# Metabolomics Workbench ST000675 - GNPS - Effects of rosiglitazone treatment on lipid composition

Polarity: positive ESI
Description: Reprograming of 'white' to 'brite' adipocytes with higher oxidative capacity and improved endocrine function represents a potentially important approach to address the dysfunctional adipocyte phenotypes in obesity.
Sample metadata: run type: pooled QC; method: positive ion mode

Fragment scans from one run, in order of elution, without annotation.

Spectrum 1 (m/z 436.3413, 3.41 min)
149.0238 68
167.0439 4
261.1453 3
391.2837 88
436.3384 100

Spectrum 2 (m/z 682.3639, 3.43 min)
119.0888 3
581.2360 4
629.4636 4
637.3011 5
637.3252 12
637.3707 11
665.3453 16
682.3613 100

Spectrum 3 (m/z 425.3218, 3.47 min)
172.9541 3
172.9808 7
214.9893 4
233.0347 2
258.9579 5
277.1305 6
297.1878 5
303.0068 12
304.8904 6
327.2324 2
364.9576 10
365.0118 8
407.2581 4
425.3191 100

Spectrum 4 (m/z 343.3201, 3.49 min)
59.0576 8
59.0701 33
69.0760 27
88.1143 50
93.0585 21
163.0740 41
163.0893 55
240.2417 100

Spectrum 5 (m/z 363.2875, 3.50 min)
59.0674 1
149.0214 5
240.9039 3
251.0504 7
363.2870 100

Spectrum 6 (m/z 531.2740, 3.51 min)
119.0861 39
133.0646 4
531.2748 100

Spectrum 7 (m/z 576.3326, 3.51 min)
119.0862 69
133.0659 25
397.1917 43
411.1855 6
531.2478 4
531.2712 100
531.2924 35

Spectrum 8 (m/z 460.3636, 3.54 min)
69.0436 4
111.0436 4
119.0840 43
135.0774 16
309.2796 100
415.2009 51
415.2288 17
425.3762 18
443.3330 13
460.3633 29

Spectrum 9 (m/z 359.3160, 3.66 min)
91.0585 4
109.1032 4
123.1174 4
166.0706 3
230.0412 10
255.0446 5
256.9596 9
257.9628 5
265.0505 4
298.9529 6
341.2919 5
341.3092 8
342.0994 100
342.1243 5

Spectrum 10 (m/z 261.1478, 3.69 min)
98.9762 100
99.9836 29
140.0026 60
158.9951 46
159.9959 9
201.0269 31
201.0565 10
201.0679 51

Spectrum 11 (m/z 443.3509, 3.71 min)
88.1110 21
130.9364 50
323.2257 39
443.3543 100

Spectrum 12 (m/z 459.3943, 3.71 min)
59.0630 47
69.0448 5
69.0492 13
335.2914 5
339.1506 10
459.3925 100

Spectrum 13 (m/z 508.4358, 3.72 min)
118.1246 8
167.0706 9
195.1009 5
297.0816 7
323.1077 3
341.0325 16
369.3366 7
427.3499 3
445.3606 13
463.3736 6
508.4312 100

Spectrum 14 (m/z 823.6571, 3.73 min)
423.3236 100
805.5422 5
823.6512 78

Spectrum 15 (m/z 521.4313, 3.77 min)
59.0698 24
149.0234 13
167.0316 27
319.1850 38
401.0440 21
503.3766 12
521.4350 100

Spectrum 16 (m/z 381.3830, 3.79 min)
69.0489 15
154.9293 8
167.0804 16
172.9415 100
197.1127 8
210.1253 9
214.9907 4
255.1220 5
260.9543 21
280.1690 20
280.1997 10
321.0620 16
321.2086 16
363.2773 23

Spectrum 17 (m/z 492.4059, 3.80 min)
100.1092 6
101.0730 3
101.1109 4
102.1296 56
251.0486 22
307.1066 22
363.1743 67
369.0155 17
411.0854 18
419.2332 59
457.1697 6
475.1786 6
475.2973 100
492.4068 56

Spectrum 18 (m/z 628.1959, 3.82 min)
207.0314 9
223.0640 26
267.0002 22
281.0516 22
297.0826 6
341.0186 20
355.0696 100
371.1023 96
389.1130 3
429.0877 16
445.1189 30
593.1517 7
611.1714 5
628.1945 61

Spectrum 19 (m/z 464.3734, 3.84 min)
74.0985 55
165.0934 7
194.0947 5
343.0230 13
381.2189 28
423.3256 14
429.3764 18
431.0844 22
464.3744 100

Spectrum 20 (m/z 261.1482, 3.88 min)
98.9765 100
99.9829 27
140.0019 29
140.9900 9
141.0044 25
141.0399 15
159.0333 25
160.0024 14
160.0431 13
200.9399 13
201.0290 22
201.0480 11
220.0576 14
220.0943 16

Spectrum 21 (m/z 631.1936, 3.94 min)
223.0641 13
268.9962 12
355.0697 17
356.0710 36
357.0673 43
358.0693 47
371.1020 17
372.1032 38
373.0995 43
374.0989 54
447.1160 12
448.1187 21
596.1597 11
631.1925 100

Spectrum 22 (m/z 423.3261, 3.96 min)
81.0724 8
121.1029 2
165.0900 33
205.1138 26
214.9897 23
273.1920 17
319.0144 11
423.3210 100

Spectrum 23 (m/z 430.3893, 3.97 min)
88.1107 3
156.1369 7
174.1509 7
297.2774 38
412.3775 4
430.3907 100

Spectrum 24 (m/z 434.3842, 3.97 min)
311.2951 100
417.3631 35

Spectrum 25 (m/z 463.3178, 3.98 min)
207.0302 2
422.3176 3
446.1096 10
463.3159 100

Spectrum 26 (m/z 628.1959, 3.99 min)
73.0511 5
207.0383 11
223.0669 21
241.0713 15
267.0000 28
281.0496 25
297.0837 11
341.0130 23
355.0719 100
355.1044 7
371.1024 73
429.0895 15
445.1150 24
628.1942 88

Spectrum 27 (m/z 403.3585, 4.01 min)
88.1100 5
178.9649 11
185.0703 14
189.1623 4
212.9303 11
256.9931 17
280.9290 13
298.9927 14
309.2698 9
342.9583 19
361.2143 10
385.3383 21
386.3461 15
403.3547 100

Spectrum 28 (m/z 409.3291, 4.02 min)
57.0735 4
71.0885 4
121.0283 6
149.0220 100
150.0253 51
167.0326 9
279.1459 3
280.1579 8
349.2390 4
391.0515 3
392.2899 87
409.3247 26

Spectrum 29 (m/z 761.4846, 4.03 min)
179.1055 4
219.1733 94
744.4554 10
761.4824 100

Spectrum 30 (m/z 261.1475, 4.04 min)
96.9587 12
98.9770 100
99.9748 8
99.9805 43
140.0026 50
141.0037 10
158.9927 28
159.0333 67
159.9975 33
160.0357 24
200.9552 10
201.0053 17
201.0543 7
201.0703 7

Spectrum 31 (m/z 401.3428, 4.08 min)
280.9310 9
341.0930 75
383.3374 15
401.3379 100

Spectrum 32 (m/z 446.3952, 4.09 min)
87.0453 6
128.9529 31
165.0929 18
207.0308 10
223.0568 21
446.3970 100

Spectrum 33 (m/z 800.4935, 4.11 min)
59.0662 9
184.0713 17
184.0830 16
615.5054 35
782.5779 100

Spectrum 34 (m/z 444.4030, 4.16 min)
74.0985 49
88.1103 14
145.0850 7
165.0911 38
175.9204 8
199.0731 17
299.1578 25
339.2831 22
399.2515 100
409.3313 92
427.3053 24
427.3644 70

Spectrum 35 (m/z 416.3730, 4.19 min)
88.1141 52
135.0799 22
193.1229 16
287.1624 14
321.1546 12
337.3108 44
356.1001 25
363.3288 13
399.2317 25
399.2539 48
399.2751 10
399.3134 16
399.3364 100
416.3701 86

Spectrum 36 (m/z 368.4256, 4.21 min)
60.0835 1
101.0611 2
155.0810 2
165.1623 1
199.9666 2
281.1009 1
333.2800 2
351.2324 3
351.2495 1
368.4242 100

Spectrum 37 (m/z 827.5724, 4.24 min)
100.1113 2
358.1125 4
436.3504 4
437.1955 1
437.3438 2
767.2937 12
767.4754 8
774.6004 11
791.5198 4
792.5228 5
809.4490 1
827.5663 100

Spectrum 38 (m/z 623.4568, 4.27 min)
59.0635 14
233.0779 2
528.2115 2
538.2086 1
541.2597 2
545.2830 6
561.1789 1
561.2474 3
565.4147 2
578.4034 2
579.2072 2
606.3127 7
606.3644 2
623.4545 100

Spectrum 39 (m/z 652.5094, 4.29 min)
88.1132 33
184.0764 10
261.1004 8
262.1779 5
312.3155 5
326.3491 4
396.2461 4
607.3049 3
634.4637 4
635.4773 4
652.5035 100

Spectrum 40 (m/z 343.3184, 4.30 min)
59.0602 17
88.1162 32
95.0824 5
105.0375 29
163.0794 100
239.0686 26
240.2277 52
256.1620 15
256.1718 27
282.2796 28
284.1620 57

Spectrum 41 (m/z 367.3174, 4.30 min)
88.1135 1
149.1334 3
238.1617 3
263.0135 16
280.0952 8
323.0573 2
349.9760 2
367.3180 100

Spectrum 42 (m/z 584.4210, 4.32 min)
145.0986 10
160.0858 73
171.1184 23
184.1139 12
209.1326 13
240.1468 13
245.1506 14
286.1931 100
299.2033 22
363.2688 8
398.2750 9
504.3436 29
524.2158 30
566.4216 10

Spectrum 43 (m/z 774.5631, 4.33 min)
184.0730 17
756.5530 40
774.5576 100

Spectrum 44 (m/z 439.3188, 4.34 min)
83.0881 2
109.1033 2
149.1297 3
165.0823 3
214.9606 5
221.1122 10
239.1495 4
285.1826 10
289.1599 1
393.3358 5
411.3275 14
439.3183 100

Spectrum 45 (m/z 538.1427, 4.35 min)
190.9989 14
207.0328 65
223.0626 100
265.0186 7
281.0518 94
297.0916 18
299.0602 26
503.1191 7
521.1159 23
538.1472 38

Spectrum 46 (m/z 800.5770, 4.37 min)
184.0734 21
782.5743 80
800.5778 100

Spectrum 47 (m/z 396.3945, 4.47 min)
59.0637 100
59.0885 7
83.0874 4
135.1100 5
226.1501 5
292.2627 13
338.3475 16
361.1816 6
396.3949 60

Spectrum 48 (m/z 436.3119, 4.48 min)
113.1342 11
149.0236 57
167.0355 9
364.2262 14
376.2704 11
376.2865 44
376.3075 11
391.2853 100
394.2994 4
419.3204 19
419.3420 4

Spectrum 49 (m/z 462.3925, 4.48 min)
147.0693 4
149.0926 6
164.9849 8
179.0042 10
247.0632 14
341.0235 6
427.2524 100
429.0962 5
445.1245 16
445.2554 5

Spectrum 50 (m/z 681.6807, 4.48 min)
344.3503 100
552.3632 9
621.2891 9
621.3153 44

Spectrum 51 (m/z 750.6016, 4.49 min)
184.0719 9
413.2685 100
519.3991 3
715.5215 6

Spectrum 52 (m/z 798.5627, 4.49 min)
184.0732 13
219.1698 2
391.2929 5
521.4259 3
521.4551 8
521.4767 2
615.4935 2
780.5500 14
780.5909 7
781.4861 1
781.5025 3
798.5572 100

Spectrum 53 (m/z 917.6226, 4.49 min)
227.1963 5
309.2845 13
445.3596 3
580.3360 5
857.4006 2
917.6292 100

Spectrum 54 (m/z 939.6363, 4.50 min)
133.0834 2
227.2020 17
309.2746 25
931.1237 24
939.6437 100

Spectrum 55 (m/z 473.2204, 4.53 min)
147.0208 10
147.1168 4
165.0313 4
229.0026 4
305.0345 4
361.0970 10
417.1600 100
473.2228 45

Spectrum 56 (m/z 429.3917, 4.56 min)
67.0558 6
102.1299 8
109.0981 63
165.0920 20
165.9910 3
166.9790 7
180.9894 14
181.0031 5
249.0636 12
383.3362 46
393.3709 37
411.3889 100
429.3976 40

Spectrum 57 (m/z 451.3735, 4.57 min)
451.2618 24
451.3353 21
451.3681 100
451.4133 3

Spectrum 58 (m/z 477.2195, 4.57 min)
193.0422 4
205.0380 3
213.1656 7
215.1374 8
223.0506 16
241.0550 3
243.1741 8
271.2051 25
279.1161 25
305.0296 16
335.1784 54
361.0991 30
417.1589 100

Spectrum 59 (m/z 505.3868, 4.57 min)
59.0666 5
399.3759 49
409.1077 37
409.3560 37
417.3695 100
445.3762 77
505.3806 94

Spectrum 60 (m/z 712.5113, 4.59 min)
88.1147 69
644.3205 24
694.3571 49
712.5163 100

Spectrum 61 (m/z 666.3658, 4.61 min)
453.1213 3
509.1849 10
565.2498 8
621.3110 99
666.3686 100

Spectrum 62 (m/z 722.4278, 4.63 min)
102.1289 18
509.1869 6
565.2516 5
621.3108 83
722.4260 100

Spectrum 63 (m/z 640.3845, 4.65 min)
336.1817 3
454.1273 4
455.1302 6
510.1900 13
511.1927 25
566.2514 5
567.2551 23
622.3151 5
623.3163 100

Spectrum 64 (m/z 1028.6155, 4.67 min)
509.1853 5
565.2485 9
621.3074 100
638.3367 40
1028.6122 16

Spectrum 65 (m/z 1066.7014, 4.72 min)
165.0908 24
428.3684 1
429.3729 34
445.3818 1
446.3967 3
621.3137 4
638.3406 2
1049.6787 36
1066.7020 100

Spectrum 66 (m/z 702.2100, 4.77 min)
207.0319 4
223.0623 11
266.9994 13
281.0509 17
297.0827 8
341.0170 27
355.0709 58
371.1025 53
429.0887 40
445.1218 39
519.1423 6
667.1750 12
684.9653 3
702.2163 100

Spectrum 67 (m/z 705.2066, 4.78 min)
342.0200 10
343.0196 9
356.0695 16
357.0656 13
358.0682 15
372.0989 12
373.1001 13
431.0901 15
432.0883 18
446.1203 9
447.1160 11
448.1250 11
670.1854 10
705.2117 100

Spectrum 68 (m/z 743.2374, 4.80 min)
59.0636 8
59.0749 3
227.1969 4
309.2869 1
310.2774 3
375.2044 3
681.1327 3
734.5039 14
743.2445 100

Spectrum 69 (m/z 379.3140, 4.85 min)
84.0825 2
135.1104 5
141.0658 3
214.9550 25
256.9940 15
258.9526 11
258.9731 3
275.0073 5
295.1393 7
298.0147 6
318.9927 6
337.2256 4
379.3146 100

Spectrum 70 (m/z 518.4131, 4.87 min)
100.1106 17
501.3089 5
518.4055 100

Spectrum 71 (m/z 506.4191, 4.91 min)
59.0708 5
88.1149 100
135.0798 8
137.0521 8
139.0791 8
206.0730 34
399.1312 5
404.3647 5
418.3694 23
418.3835 31
428.3562 19
446.3120 37
446.3550 15

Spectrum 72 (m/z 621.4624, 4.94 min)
205.0372 6
215.1464 7
223.0474 12
271.2045 18
279.1187 14
335.1782 18
453.1273 31
501.3197 8
509.1855 100
526.2126 9
535.2581 6
543.3483 10
561.3383 26
565.2527 73

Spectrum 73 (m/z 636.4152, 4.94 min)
88.1145 23
253.1920 4
563.2152 22
576.3207 4
619.2834 4
619.3028 29
636.4188 100

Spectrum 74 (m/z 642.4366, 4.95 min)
105.0707 13
277.2152 5
313.2723 5
351.2532 5
385.2895 3
519.3438 6
589.4902 6
625.4088 100
642.4426 57

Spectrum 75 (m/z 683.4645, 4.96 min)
59.0613 4
59.0660 2
282.0497 2
409.2522 5
410.2674 3
468.3507 3
494.3791 1
494.3923 3
494.4127 2
511.1886 2
567.2490 7
623.2996 8
623.3209 17
683.4593 100

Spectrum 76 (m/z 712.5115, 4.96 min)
88.1146 11
309.2733 100
309.2964 10

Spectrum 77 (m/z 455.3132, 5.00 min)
414.2639 10
455.3180 100

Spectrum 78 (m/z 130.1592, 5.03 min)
74.0979 3
88.1140 18
130.1587 100

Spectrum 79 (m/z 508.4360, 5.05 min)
88.1121 100

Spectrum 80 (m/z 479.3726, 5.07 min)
88.1131 100
89.1154 33
153.0545 24
155.0706 6
167.0703 5
356.9159 13
367.2852 13
403.3547 36
429.3621 9
434.3306 9

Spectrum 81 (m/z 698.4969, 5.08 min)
146.9780 10
281.0550 5
309.2757 20
385.2914 37
514.4587 10
515.4516 19
515.4651 43
519.3489 4
519.3825 14
638.3137 11
638.4492 9
639.4587 100
653.4358 8
653.4809 7

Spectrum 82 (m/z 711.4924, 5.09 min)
59.0610 2
59.0667 2
88.1095 3
184.0718 4
279.0815 2
309.2810 1
310.2901 2
711.4978 100

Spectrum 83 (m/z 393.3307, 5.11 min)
57.0744 5
71.0887 5
93.0717 7
149.0247 100
150.0260 73
151.0282 50
167.0388 11
230.9564 5
253.1554 13
262.1486 10
268.1758 29
268.1914 10
281.1686 7
310.1621 6

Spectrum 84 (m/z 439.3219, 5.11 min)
88.1092 5
123.1129 6
167.0695 3
258.9625 2
261.1452 7
263.1928 7
289.1827 10
439.3228 100

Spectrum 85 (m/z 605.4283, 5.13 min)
294.2782 14
294.2946 5
398.3430 100
560.3633 8
605.4330 39

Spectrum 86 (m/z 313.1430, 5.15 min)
91.0564 82
149.0246 100
205.0882 42
313.1439 67

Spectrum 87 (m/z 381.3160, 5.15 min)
131.0867 77
172.9377 100
172.9473 44
241.1494 52

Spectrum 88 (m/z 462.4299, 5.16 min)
95.0825 9
135.1150 7
153.0577 7
165.0917 4
167.0712 31
341.0139 80
420.3723 12
427.3620 19
427.3976 56
429.0790 59
444.3615 32
444.3789 77
445.1190 100
462.4324 13

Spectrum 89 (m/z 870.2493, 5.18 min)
247.2343 5
309.2773 100
371.2145 3
520.3457 15
723.5154 9
724.5560 21
839.9630 5
870.2574 55

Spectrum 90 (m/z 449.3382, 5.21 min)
59.0629 100
419.2328 8

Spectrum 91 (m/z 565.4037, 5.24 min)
59.0625 19
119.0847 45
133.0626 72
169.0989 18
185.1328 19
199.1492 20
203.1431 100
219.1791 31
269.1922 28
335.2397 13
346.1733 13
347.1745 48
347.2047 19
363.2701 23
